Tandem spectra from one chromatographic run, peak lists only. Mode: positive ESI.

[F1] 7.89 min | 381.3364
95.0863 100
81.0707 89
57.0708 70
69.0708 65
83.0863 62
67.0551 54
71.0864 50
109.1019 48
97.1020 45
121.1018 45
135.1174 37
55.0551 32
93.0707 30
107.0863 29

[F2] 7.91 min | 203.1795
203.1795 100
133.1013 62
147.1169 54
119.0857 37
95.0860 31
161.1325 31
105.0702 24
109.1015 23
107.0859 16
121.1014 12
81.0704 10
69.0705 10
175.1481 9
55.0550 7

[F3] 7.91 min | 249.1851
203.1796 100
133.1012 21
147.1169 18
119.0857 15
95.0860 13
109.1016 12
107.0858 11
161.1327 10
121.1012 9
204.1827 9
167.1066 8
55.0550 7
153.0910 7
135.1169 6

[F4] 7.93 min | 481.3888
481.3833 100
107.0863 22
95.0864 21
81.0708 17
121.1022 13
89.0606 10
83.0862 10
71.0862 9
147.1164 7
125.0968 7
189.1646 7
93.0709 7
97.1019 6
109.1018 6

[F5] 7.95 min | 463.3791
177.0914 100
139.0755 46
69.0706 42
57.0707 35
83.0862 31
71.0862 29
445.3670 26
97.1017 21
137.0598 21
179.0702 21
165.0547 19
95.0860 18
81.0704 18
151.0756 16

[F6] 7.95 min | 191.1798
191.1798 100
121.1016 61
95.0861 60
135.1171 50
107.0860 30
109.1016 29
69.0706 22
93.0705 15
83.0862 13
149.1328 13
81.0705 8
97.1017 8
64.0675 8
55.0551 6

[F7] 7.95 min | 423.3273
423.3260 100
95.0861 25
109.1017 15
121.1017 14
81.0705 14
107.0860 12
163.1484 11
135.1171 11
69.0707 9
177.1640 9
175.1485 9
83.0862 9
149.1326 9
133.1014 9

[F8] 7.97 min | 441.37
95.0860 100
69.0705 87
57.0706 81
83.0861 77
204.1830 72
203.1796 69
81.0705 65
109.1014 63
121.1014 61
97.1016 57
71.0862 55
135.1169 50
107.0858 42
189.1638 42

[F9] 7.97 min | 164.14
164.1434 100
113.9640 64
72.9377 17
131.9744 14
90.9482 6
107.0859 2
122.0715 2

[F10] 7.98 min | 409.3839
95.0860 100
109.1015 84
57.0707 64
107.0859 53
121.1014 53
69.0705 52
149.1326 52
135.1169 48
81.0704 48
71.0862 44
123.1171 42
191.1795 40
163.1481 39
161.1326 29

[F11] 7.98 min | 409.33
95.0862 100
109.1018 99
57.0708 78
71.0863 62
81.0706 60
121.1017 60
107.0861 54
149.1329 53
163.1486 52
135.1172 51
69.0707 49
123.1173 46
191.1799 44
85.1019 32

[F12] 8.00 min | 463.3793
177.0912 100
57.0707 47
69.0706 42
139.0755 39
445.3680 38
179.0704 37
137.0599 33
83.0862 33
71.0862 28
97.1019 25
167.0703 21
95.0861 19
81.0704 19
85.1018 18

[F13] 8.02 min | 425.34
340.2763 100
95.0861 68
109.1016 61
383.3314 52
121.1015 49
339.2688 48
81.0705 41
135.1171 39
123.1172 38
107.0860 37
425.3399 35
149.1328 35
201.1278 29
161.1327 28

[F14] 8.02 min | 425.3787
340.2771 100
95.0863 90
109.1019 77
121.1018 57
383.3325 56
81.0707 54
107.0862 51
339.2693 51
135.1173 45
149.1331 37
123.1174 35
69.0707 34
133.1016 32
161.1329 31

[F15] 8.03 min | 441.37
95.0868 100
109.1025 88
81.0711 62
121.1026 61
135.1181 57
69.0711 50
123.1180 50
107.0869 47
203.1813 42
149.1340 40
133.1026 40
147.1181 36
83.0867 34
119.0869 33

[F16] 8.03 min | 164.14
113.9650 100
72.9384 26
131.9755 22
90.9490 9
147.0454 7
122.0726 4
107.0869 4
135.1054 3

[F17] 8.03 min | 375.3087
69.0711 100
249.1660 59
250.1735 45
375.3080 42
251.1813 29
83.0868 23
235.1502 21
157.1026 21
223.1501 20
209.1344 19
57.0711 16
195.1187 12
211.1501 11
197.1345 8

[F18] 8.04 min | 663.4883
663.4833 100
351.2162 34
407.2426 15
95.0867 6
313.2771 6
81.0710 6
109.1022 5
71.0866 4
93.0709 3
645.4735 2
67.0554 2
351.2551 2
57.0710 2
69.0710 2

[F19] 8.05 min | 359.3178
57.0709 100
71.0865 67
95.0865 52
85.1022 48
81.0708 33
109.1021 26
83.0865 19
67.0553 19
97.1021 17
69.0709 17
123.1177 12
55.0552 9
111.1177 8
57.0344 6

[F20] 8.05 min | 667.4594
667.4589 100
317.2108 41
373.2378 28
311.2959 10
63.9463 10
283.2645 9
60.0455 8
95.0866 6
81.0710 5
109.1023 5
67.0553 4
135.1180 4
179.1442 4
83.0865 4

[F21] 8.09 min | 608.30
547.2723 100
548.2757 75
608.2957 40
461.2333 19
460.2259 14
462.2370 10
64.0318 9
549.2783 8
95.0863 7
321.1837 5
81.0705 5
447.2210 5
473.2370 4
109.1020 4

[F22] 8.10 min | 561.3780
561.3777 100
249.1102 77
305.1367 18
64.0675 7
313.2765 6
64.0713 6
95.0861 4
57.0706 4
250.1128 4
85.1016 3

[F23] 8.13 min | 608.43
177.0551 100
145.0288 36
178.0585 16
146.0322 5

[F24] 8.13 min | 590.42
177.0551 100
145.0288 29
178.0585 14
146.0322 3

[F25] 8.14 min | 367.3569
57.0705 100
71.0861 70
69.0704 63
83.0859 54
97.1015 49
81.0703 47
95.0857 44
85.1015 38
135.1167 37
121.1012 34
109.1014 30
107.0859 29
149.1328 23
93.0701 21

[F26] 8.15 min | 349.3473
69.0706 100
83.0861 84
97.1017 73
81.0705 71
95.0860 70
109.1016 46
57.0707 44
55.0550 41
67.0549 39
71.0862 31
121.1014 31
111.1172 27
123.1171 23
135.1170 23

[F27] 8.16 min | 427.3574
177.1637 100
427.3567 85
95.0859 57
135.1168 50
219.1742 45
109.1014 39
273.2209 36
165.0910 34
121.1013 32
81.0704 30
175.1480 30
107.0858 27
149.1323 26
409.3469 26

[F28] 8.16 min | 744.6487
74.0606 100
60.0451 80
95.0859 28
81.0704 24
708.6273 23
280.2632 19
71.0861 16
298.2747 16
69.0704 15
109.1015 15
89.0602 14
57.0706 13
83.0860 13
107.0858 12

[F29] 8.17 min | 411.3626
95.0859 100
109.1014 88
69.0705 61
81.0704 57
121.1013 56
83.0860 51
135.1169 46
107.0858 46
123.1169 41
149.1325 37
163.1481 32
133.1012 32
119.0857 31
147.1168 31

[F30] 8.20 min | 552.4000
211.1304 100
381.2610 63
382.2645 24
193.1199 21
212.1338 15
363.2506 12
364.2540 5
194.1230 3

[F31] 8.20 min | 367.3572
57.0706 100
71.0861 73
69.0705 64
83.0860 62
85.1016 50
97.1015 50
95.0859 43
81.0704 42
135.1167 34
121.1014 32
149.1325 28
64.0229 27
55.0550 26
109.1011 24

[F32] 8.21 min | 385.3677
69.0705 100
95.0859 99
81.0703 94
109.1015 77
121.1010 72
135.1162 54
83.0858 52
149.1321 51
123.0801 48
57.0707 40
108.8944 38
182.8331 38
167.8332 35

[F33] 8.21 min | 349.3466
69.0707 100
83.0863 85
97.1019 77
95.0862 75
81.0706 68
109.1018 49
57.0708 45
55.0551 39
67.0551 36
121.1017 31
71.0864 29
111.1174 26
135.1172 26
123.1173 24

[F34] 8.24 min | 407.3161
179.1068 100
133.1013 55
161.0962 52
107.0859 41
135.1170 19
93.0704 19
121.0650 13
109.1016 7
105.0702 5
64.0316 5
95.0860 5
81.0705 5
119.0857 4
180.1098 4

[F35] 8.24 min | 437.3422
437.3422 100
419.3312 39
95.0859 35
213.1276 22
133.1014 18
121.1015 18
159.1171 17
173.1327 16
109.1014 15
185.1325 13
191.1433 13
259.2057 12
107.0859 12
123.1171 11

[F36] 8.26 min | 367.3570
57.0706 100
71.0861 86
83.0859 67
69.0705 67
97.1016 65
95.0859 56
81.0703 48
85.1016 45
63.9458 41
107.0859 37
121.1014 35
55.0549 34
135.1168 33
109.1013 29

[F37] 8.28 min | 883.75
442.3759 100
441.3725 85
443.3792 24
177.1637 5
235.1691 5
95.0858 4
233.1899 4
135.1169 3
424.3647 3

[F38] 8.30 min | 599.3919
599.3907 100
81.0703 20
121.1015 19
107.0857 16
95.0858 16
109.1013 14
93.0703 14
89.0602 14
133.1011 11
119.0855 11
105.0701 7
67.0548 7
83.0860 6
91.0546 5

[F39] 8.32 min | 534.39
177.0551 100
145.0288 44
178.0585 16
146.0321 6
117.0341 4

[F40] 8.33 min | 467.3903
95.0862 100
109.1018 81
121.1018 42
107.0862 41
81.0707 39
119.0862 32
133.1017 29
203.1798 28
123.1173 22
67.0551 22
147.1170 22
161.1328 22
135.1174 21
149.1330 19

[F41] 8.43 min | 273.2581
163.1482 100
149.1326 36
109.1016 25
69.0706 23
95.0860 23
107.0859 21
81.0705 20
121.1015 17
135.1170 13
191.1794 12
273.2581 11
203.1795 10
123.1172 9
93.0703 9

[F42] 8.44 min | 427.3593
95.0863 100
69.0707 78
147.1173 76
109.1018 64
81.0707 64
381.3530 64
145.1017 53
161.1328 48
83.0863 47
159.1176 47
123.1174 46
107.0862 45
133.1019 42
57.0708 41

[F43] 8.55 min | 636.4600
177.0556 100
145.0292 38
178.0590 14
146.0326 5
117.0344 3

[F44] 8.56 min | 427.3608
83.0866 100
69.0710 37
55.0554 25
57.0710 14
81.0710 12
97.1023 12
71.0866 9
95.0865 7
427.3584 5
109.1022 5
271.2074 4
175.1128 4
107.0865 4
135.1177 3

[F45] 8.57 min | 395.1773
98.0973 100
311.1189 50
182.1550 15
57.0709 4
69.0710 4
81.0707 4
312.1210 4
95.0863 4

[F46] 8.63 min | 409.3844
109.1018 100
95.0862 97
69.0707 94
81.0706 65
121.1017 64
149.1330 58
135.1172 52
123.1174 49
107.0862 46
191.1803 39
57.0708 38
83.0863 31
163.1485 30
137.1328 28

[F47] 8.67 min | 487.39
165.0922 100
205.1238 17
164.0845 16
69.0710 12
203.1082 10
57.0710 9
83.0866 9
149.0972 6
191.1082 6
177.0923 5
95.0866 5
81.0710 5
63.9243 5
163.1127 4

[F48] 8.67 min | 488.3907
165.0922 100
164.0844 27
205.1239 14
57.0710 14
166.0955 11
127.1127 9
69.0710 8
203.1082 7
83.0866 5
149.0974 4
109.1021 4
191.1077 4
177.0918 4
189.0928 3

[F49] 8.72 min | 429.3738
165.0912 100
81.0704 89
95.0860 87
175.1118 64
69.0706 63
57.0706 61
71.0862 61
411.3626 59
83.0861 51
429.3739 43
109.1016 43
97.1016 39
85.1017 35
159.1167 35

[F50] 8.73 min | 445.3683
69.0706 100
139.0755 97
83.0862 80
57.0707 77
165.0913 70
81.0705 58
95.0861 56
71.0863 50
97.1016 46
137.0598 38
109.1015 34
93.0706 33
55.0550 33
85.1017 30

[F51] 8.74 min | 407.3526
99.0448 100
125.0603 98
95.0863 34
81.0708 30
69.0708 29
83.0864 27
57.0708 25
141.0553 21
109.1019 21
71.0865 19
97.1020 16
123.1175 13
85.1019 12
137.0602 10

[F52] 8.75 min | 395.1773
98.0974 100
311.1190 55
182.1550 16
57.0710 5
95.0866 4
81.0709 4
69.0710 4
312.1223 4
109.1024 3

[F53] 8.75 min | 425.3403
83.0859 100
69.0704 44
55.0549 34
57.0705 15
81.0703 13
95.0857 13
97.1014 12
71.0861 12
109.1015 11
107.0856 8
135.1166 7
123.1169 6
121.1012 6
89.0602 6

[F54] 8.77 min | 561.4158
177.0563 100
145.0298 36
178.0601 5
81.0712 3

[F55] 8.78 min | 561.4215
177.0556 100
145.0292 41
178.0587 15
146.0326 4
81.0708 4
109.1021 3

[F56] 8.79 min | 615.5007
89.0605 100
81.0707 69
95.0863 55
107.0863 39
109.1018 37
67.0551 37
69.0708 35
83.0862 34
93.0706 34
133.0867 33
119.0861 31
133.1017 27
145.1013 27
121.1018 27

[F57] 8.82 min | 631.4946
71.0861 100
81.0704 95
95.0859 87
179.1429 80
99.0808 80
93.0703 70
67.0549 62
107.0858 56
135.1169 49
161.1325 45
121.1012 44
79.0547 41
69.0705 40
109.1013 38

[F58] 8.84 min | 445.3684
177.0911 100
69.0706 39
57.0706 36
139.0755 32
137.0599 30
83.0861 29
71.0862 26
151.0755 21
97.1016 19
165.0549 19
179.0704 18
165.0913 17
95.0860 16
81.0704 16

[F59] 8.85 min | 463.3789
177.0911 100
139.0754 45
69.0705 36
57.0706 34
445.3678 29
137.0598 28
83.0861 26
71.0861 26
97.1016 23
179.0703 22
165.0549 19
151.0756 17
403.3583 16
81.0704 15

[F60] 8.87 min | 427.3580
69.0706 100
57.0707 83
95.0861 72
71.0862 68
83.0861 60
121.0651 58
81.0705 55
85.1017 55
109.1016 51
97.1017 48
173.0960 42
135.1169 39
121.1015 33
165.0910 33

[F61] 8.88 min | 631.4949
81.0704 100
95.0859 86
93.0703 75
67.0548 74
179.1428 64
107.0858 62
151.1116 61
69.0705 55
79.0547 44
109.1014 44
135.1167 44
121.1014 43
71.0861 41
83.0860 39

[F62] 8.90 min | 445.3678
139.0755 100
69.0706 70
83.0861 59
57.0706 55
97.1017 47
81.0705 44
95.0860 43
71.0862 40
165.0910 27
109.1016 27
107.0859 26
93.0703 25
111.1173 24
165.0547 23

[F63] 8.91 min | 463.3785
177.0909 100
139.0753 49
69.0705 48
57.0706 47
137.0596 35
83.0860 33
445.3679 32
71.0861 30
95.0861 23
179.0701 22
97.1015 21
81.0704 17
151.0755 16
399.3620 16

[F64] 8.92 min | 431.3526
167.0703 100
165.0912 58
57.0707 42
71.0862 32
151.0755 30
69.0706 25
164.0832 19
166.0948 18
85.1017 16
95.0861 16
83.0860 13
97.1017 13
177.0912 12
165.0549 11

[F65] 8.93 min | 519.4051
165.0910 100
103.0395 46
57.0343 35
203.1066 31
69.0707 26
151.0752 24
83.0862 16
135.0808 16
71.0862 16
57.0706 15
95.0860 15
81.0705 15
179.0708 12
97.1017 12

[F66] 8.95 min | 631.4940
81.0704 100
67.0548 78
95.0859 71
151.1118 66
93.0704 66
69.0704 57
95.0494 49
107.0859 46
277.2159 45
109.1013 42
83.0859 41
79.0549 39
133.1017 38
147.1168 33

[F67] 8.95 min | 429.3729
165.0910 100
95.0859 36
57.0706 35
71.0861 31
69.0705 31
81.0704 22
175.1117 20
109.1015 20
97.1016 18
85.1017 17
163.1117 17
83.0861 17
149.0961 16
205.1225 13

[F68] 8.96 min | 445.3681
139.0754 100
69.0705 86
83.0861 66
57.0706 59
95.0860 49
97.1016 47
81.0704 45
71.0862 45
165.0909 37
109.1015 33
107.0859 27
111.1172 24
137.0600 23
165.0546 23

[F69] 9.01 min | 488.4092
165.0906 100
177.0906 15
57.0705 14
71.0860 12
149.0959 8
166.0942 7
85.1015 7
205.1215 6
81.0703 6
191.1061 5
69.0704 5
95.0859 4
97.1015 4
179.1062 4

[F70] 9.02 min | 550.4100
119.0858 100
121.1015 86
93.0703 82
107.0859 80
145.1013 79
105.0703 73
131.0857 67
133.1013 65
95.0858 50
81.0703 44
157.1011 44
159.1169 41
173.1327 39
171.1165 36

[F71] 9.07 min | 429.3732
165.0910 100
57.0706 19
71.0861 15
191.1066 15
163.1117 15
177.0910 13
205.1223 12
149.0961 11
85.1017 9
81.0704 7
95.0859 7
69.0705 6
175.1115 5
166.0941 5

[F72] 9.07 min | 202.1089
161.0820 100
120.0557 17
202.1090 12
63.9741 12
179.0928 6
93.0451 5
79.0296 5
134.0713 4
121.0634 4
68.0500 4
162.0860 4
119.0603 3

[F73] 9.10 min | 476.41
167.0703 100
193.0862 40
85.0654 33
151.0751 33
71.0862 31
57.0706 31
127.0390 23
83.0860 20
95.0857 20
81.0702 19
207.1014 19
109.1014 17
135.0805 16
69.0703 16

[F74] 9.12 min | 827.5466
549.2501 100
521.2556 48
548.2425 33
550.2533 17
475.2128 15
522.2578 7
503.2437 7
493.2591 7
476.2179 6
461.1953 6
63.9436 5
69.0706 4
447.2180 4
547.2374 3

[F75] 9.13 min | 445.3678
69.0705 100
139.0754 100
83.0861 68
57.0706 65
165.0911 59
81.0704 55
97.1016 50
95.0859 50
71.0861 43
151.0752 33
63.9750 33
109.1014 32
55.0549 28
107.0859 27

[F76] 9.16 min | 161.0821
161.0822 100
120.0557 69
121.0637 55
93.0451 28
79.0296 23
134.0713 20
68.0501 11
80.0373 8
138.0660 8
119.0857 7
133.0638 7
119.0605 6
105.0700 6
67.0297 5

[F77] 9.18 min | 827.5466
549.2501 100
521.2553 45
548.2420 35
550.2540 18
475.2122 15
522.2598 7
503.2462 7
493.2605 6
461.1957 6
476.2191 6
69.0705 5

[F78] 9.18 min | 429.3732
165.0910 100
57.0706 21
163.1117 17
71.0861 16
177.0909 15
205.1221 14
191.1067 13
149.0960 11
85.1016 8
175.1117 7
95.0858 7
166.0942 6
64.0459 6
219.1381 6

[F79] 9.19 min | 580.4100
563.4097 100
297.1119 32
167.0703 21
564.4137 15
301.1072 6
549.3909 6
203.1066 5
165.0909 5
283.0959 5
57.0704 4
175.0753 4
299.0909 4
69.0704 4
151.0752 4

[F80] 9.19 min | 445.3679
69.0705 100
165.0911 86
83.0860 74
139.0753 72
57.0706 72
97.1016 51
203.1070 46
95.0860 45
151.0755 43
71.0862 43
81.0704 42
55.0550 29
109.1015 29
111.1171 26

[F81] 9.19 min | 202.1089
161.0822 100
120.0559 14
202.1093 12
79.0296 6
93.0452 5
179.0931 4
162.0880 3
121.0637 3

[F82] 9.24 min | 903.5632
538.2573 100
537.2502 81
565.2449 68
503.2442 67
521.2552 42
547.2328 21
539.2610 17
504.2486 16
566.2485 16
493.2609 16
465.2285 14
607.2549 10
466.2340 10
581.2757 10

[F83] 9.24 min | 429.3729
165.0910 100
57.0706 19
163.1116 16
71.0861 15
205.1223 13
177.0909 13
191.1066 12
149.0960 11
85.1016 9
95.0859 8
166.0943 8
69.0705 7
81.0704 7
164.0831 6

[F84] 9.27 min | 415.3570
151.0753 100
177.0910 20
191.1064 20
57.0706 13
71.0861 11
149.0962 11
163.0752 8
150.0674 8
205.1225 7
85.1016 6
95.0860 6
135.0804 6
69.0705 5
81.0704 4

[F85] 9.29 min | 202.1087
161.0821 100
120.0558 17
202.1091 11
93.0452 5
79.0294 5
179.0927 5
121.0638 4
162.0887 4
119.0606 3
134.0715 3

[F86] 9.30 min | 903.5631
538.2573 100
537.2502 73
503.2446 70
565.2449 70
521.2551 42
547.2345 23
566.2487 18
493.2619 16
539.2618 16
504.2487 16
607.2548 13
465.2293 13
466.2365 10
494.2673 10

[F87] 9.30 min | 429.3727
165.0911 100
57.0707 16
71.0862 16
205.1226 14
163.1117 14
164.0833 12
177.0911 12
191.1067 11
149.0959 9
85.1017 7
95.0859 7
166.0945 6
175.1116 6
81.0706 6

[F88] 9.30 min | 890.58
532.2427 100
533.2460 89
561.2408 49
560.2375 47
504.2477 39
531.2396 36
516.2473 35
593.2670 31
517.2513 31
505.2520 30
550.2520 30
592.2640 29
551.2565 27
486.2388 26

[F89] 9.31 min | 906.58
539.2599 100
567.2551 67
538.2559 67
540.2645 65
504.2484 52
566.2490 42
505.2519 41
627.2807 31
522.2584 28
523.2623 26
503.2446 24
568.2617 24
537.2518 19
549.2424 18

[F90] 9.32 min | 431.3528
167.0704 100
57.0707 44
71.0862 35
69.0705 30
165.0913 28
151.0756 25
83.0861 22
85.1018 18
97.1017 16
193.0863 15
95.0861 13
165.0547 11
207.1016 10
55.0550 10

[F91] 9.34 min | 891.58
533.2456 100
534.2487 69
532.2426 67
561.2404 52
562.2435 38
517.2507 31
560.2372 31
505.2507 31
593.2661 30
516.2462 29
504.2466 27
487.2430 27
551.2557 25
518.2541 22

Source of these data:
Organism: Euphorbiaceae
Acquired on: Q-Exactive Plus
Preparation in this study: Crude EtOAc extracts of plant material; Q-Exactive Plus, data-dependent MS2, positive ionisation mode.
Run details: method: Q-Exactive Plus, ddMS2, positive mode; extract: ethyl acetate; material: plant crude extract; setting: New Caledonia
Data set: New Caledonian Euphorbiaceae part1
